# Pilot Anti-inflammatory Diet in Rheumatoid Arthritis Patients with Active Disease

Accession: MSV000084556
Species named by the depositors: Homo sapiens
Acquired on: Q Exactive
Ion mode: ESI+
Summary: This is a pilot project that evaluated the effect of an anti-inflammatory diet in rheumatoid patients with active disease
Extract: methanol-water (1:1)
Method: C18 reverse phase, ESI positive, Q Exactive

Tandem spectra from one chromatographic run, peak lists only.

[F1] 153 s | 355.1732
**big peaks (33-100%)** 355.1732
**mid-size peaks (8-33%)** 297.1024	84.9605
**small peaks (0-8%)** 353.4149	105.8943	95.8746

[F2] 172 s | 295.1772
**big peaks (33-100%)** 295.1787
**mid-size peaks (8-33%)** 237.1366
**small peaks (0-8%)** 287.2966	236.1335	222.8890	188.0355	95.9599	65.9613	59.9169

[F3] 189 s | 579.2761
**big peaks (33-100%)** 327.1032	309.1375	291.1268	273.1158
**mid-size peaks (8-33%)** 345.1124	309.0937	253.0752	235.0646
**small peaks (0-8%)** 390.2378	343.1031	291.0925	286.7152	231.9438	59.9322

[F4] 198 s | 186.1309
**big peaks (33-100%)** 163.1149	93.0372	79.0217
**mid-size peaks (8-33%)** 163.0590	154.0528	145.1044	113.9643	95.0164	77.0060	75.0267	62.9905	61.0112
**small peaks (0-8%)** 145.0479	127.9787	121.0680	119.0866	83.0858	83.0497	73.9037	70.9586

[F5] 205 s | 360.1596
**big peaks (33-100%)** 360.1591
**mid-size peaks (8-33%)** 254.1187	252.1026	160.0756	107.0497
**small peaks (0-8%)** 332.6783	316.2199	79.8835

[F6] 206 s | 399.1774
**big peaks (33-100%)** 399.1781	308.1363	119.0859
**mid-size peaks (8-33%)** 384.0837	308.1782	221.0470	133.9091	130.8253	126.0643

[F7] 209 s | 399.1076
**big peaks (33-100%)** 399.1078
**mid-size peaks (8-33%)** 308.1543	308.1237	83.0496
**small peaks (0-8%)** 139.1386	90.8631	59.0436

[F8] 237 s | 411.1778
**big peaks (33-100%)** 411.1754
**mid-size peaks (8-33%)** 177.0548	83.0498
**small peaks (0-8%)** 393.2128	305.8785	278.2687	181.9697	144.1589	140.0124	107.0492	79.9274

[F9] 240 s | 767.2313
**big peaks (33-100%)** 177.0546	145.0280
**mid-size peaks (8-33%)** 308.1703
**small peaks (0-8%)** 540.0416	524.3257	517.2685	176.9224	95.0322	77.0397	69.0951	63.8987

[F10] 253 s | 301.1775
**big peaks (33-100%)** 301.1775
**mid-size peaks (8-33%)** 243.1354	83.0497
**small peaks (0-8%)** 204.7654	189.9808	161.0593	91.0985	84.9602	67.0765

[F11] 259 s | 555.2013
**big peaks (33-100%)** 187.0390	177.0547	147.0440	145.0287
**mid-size peaks (8-33%)** 461.1591	439.2436	431.1493	337.1062	321.1364	311.0914	213.0544	137.0597
**small peaks (0-8%)** 390.0801	319.1216	310.8714	309.1106	307.0952	295.0972	291.1282	267.1028	185.0597	165.8825	137.9980	134.8930	119.0863	119.0491	107.0497	88.9735	83.0496

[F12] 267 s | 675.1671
**big peaks (33-100%)** 383.0576
**mid-size peaks (8-33%)** 675.1643	384.0609	365.0451	329.9458	281.0097	178.9791	177.0549	147.0445	145.0644	145.0286	91.9217
**small peaks (0-8%)** 653.9604	425.2402	227.7513	194.8332

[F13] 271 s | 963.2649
**big peaks (33-100%)** 655.1646	383.0803	365.0693
**mid-size peaks (8-33%)** 401.0926	347.0589	323.0593	221.0125
**small peaks (0-8%)** 895.6487	775.4733	538.3543	449.6777	268.9590	219.0318	203.0011	144.8554	140.0474	56.9655	54.0694

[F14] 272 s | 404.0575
**big peaks (33-100%)** 399.0523	381.0419
**mid-size peaks (8-33%)** 404.0580	363.0320	281.0116	262.9994	244.9895	147.0441
**small peaks (0-8%)** 395.0255	367.0265	363.1169	345.0211	339.0316	321.0195	284.1313	260.9854	248.9857	236.9842	218.9740	216.9960	192.9947	144.9590	119.0488	91.9194	67.9782

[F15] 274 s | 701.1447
**big peaks (33-100%)** 362.1081	361.1047	147.0441
**mid-size peaks (8-33%)** 701.1414	411.0544	399.0529	393.1315	381.0420	363.1107	331.0950	177.0546	145.0648	145.0284	143.0494
**small peaks (0-8%)** 551.0759	539.0802	524.0486	509.0728	429.0618	398.0440	379.0257	378.0191	377.0096	363.0319	318.0312	281.0107	262.9991	261.9557	260.9854	155.0605	119.0498	117.0702	117.0336	115.0540

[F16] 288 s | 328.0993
**big peaks (33-100%)** 305.0834	287.0728
**mid-size peaks (8-33%)** 207.0104	187.0048
**small peaks (0-8%)** 225.0203	220.9893	215.0007	208.9903	199.1123	196.9899	192.9952	184.9895	171.0104	162.9921	146.9738	131.0489	119.0862	103.9296	95.0165	90.9482	86.9826	75.9000	72.9374	60.9020	51.9407

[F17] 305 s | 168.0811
**big peaks (33-100%)** 168.0795	150.0664	117.9598
**mid-size peaks (8-33%)** 155.0606	151.0118	145.0647	135.9703	118.9678
**small peaks (0-8%)** 140.9509	127.0497	126.9728	126.0779	126.0662	117.9335	104.9520	95.9015	84.9603	59.0612

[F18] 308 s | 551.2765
**big peaks (33-100%)** 551.2758	331.0943
**mid-size peaks (8-33%)** 243.1717
**small peaks (0-8%)** 339.4214	103.9957

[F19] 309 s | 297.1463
**big peaks (33-100%)** 297.1462
**mid-size peaks (8-33%)** 83.0498
**small peaks (0-8%)** 279.2304	147.0440	146.9327	107.0499	77.1115	53.9306

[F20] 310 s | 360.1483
**big peaks (33-100%)** 337.1317	319.1215	291.1266
**mid-size peaks (8-33%)** 309.1369	301.1104	273.1165	225.0796	223.0645	84.9602
**small peaks (0-8%)** 360.1490	355.1444	261.1147	241.0752	225.1203	217.1580	207.0698	205.0535	197.0484	185.0485	175.0281	167.0377	159.0329	157.0169	155.0380	141.0224	102.9707	95.0858	83.0495	56.9655

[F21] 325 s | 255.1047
**big peaks (33-100%)** 255.1034	233.0836	223.0757	173.0495	160.9090	155.0367	153.0974	129.9865	119.0856	82.9221	71.0298	70.9967	57.9779	56.9655

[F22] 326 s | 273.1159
**big peaks (33-100%)** 273.1162	119.0860	83.0497
**mid-size peaks (8-33%)** 245.0829	229.2784	220.7582	185.0460	175.1479	165.0556	96.0649	95.0088

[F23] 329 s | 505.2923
**big peaks (33-100%)** 505.2920
**mid-size peaks (8-33%)** 287.1260	239.1406
**small peaks (0-8%)** 401.8097	355.2563	289.1398	271.1312	271.1031	270.1208	269.1150	258.1589	257.1503	255.1349	241.1561	188.0696	177.0547	76.0246	58.8936

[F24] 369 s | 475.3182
**big peaks (33-100%)** 475.3181
**mid-size peaks (8-33%)** 257.1515	255.1357
**small peaks (0-8%)** 381.0136	333.9793	298.2420	281.8967	273.1474	258.1607	239.1404	209.7850	196.9606	181.2244	147.0784	147.0431	91.9190	85.0931	83.8924

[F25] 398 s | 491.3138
**big peaks (33-100%)** 491.3128
**mid-size peaks (8-33%)** 381.2399	308.3179	273.1456	257.1505	83.0497	77.0806
**small peaks (0-8%)** 249.2819	70.9324	53.9652	51.8992	50.9535

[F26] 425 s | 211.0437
**big peaks (33-100%)** 152.0068	119.9572
**mid-size peaks (8-33%)** 169.0811	168.0765	151.0120	137.9677
**small peaks (0-8%)** 187.9946	151.0701	150.0666	149.0750	76.9452
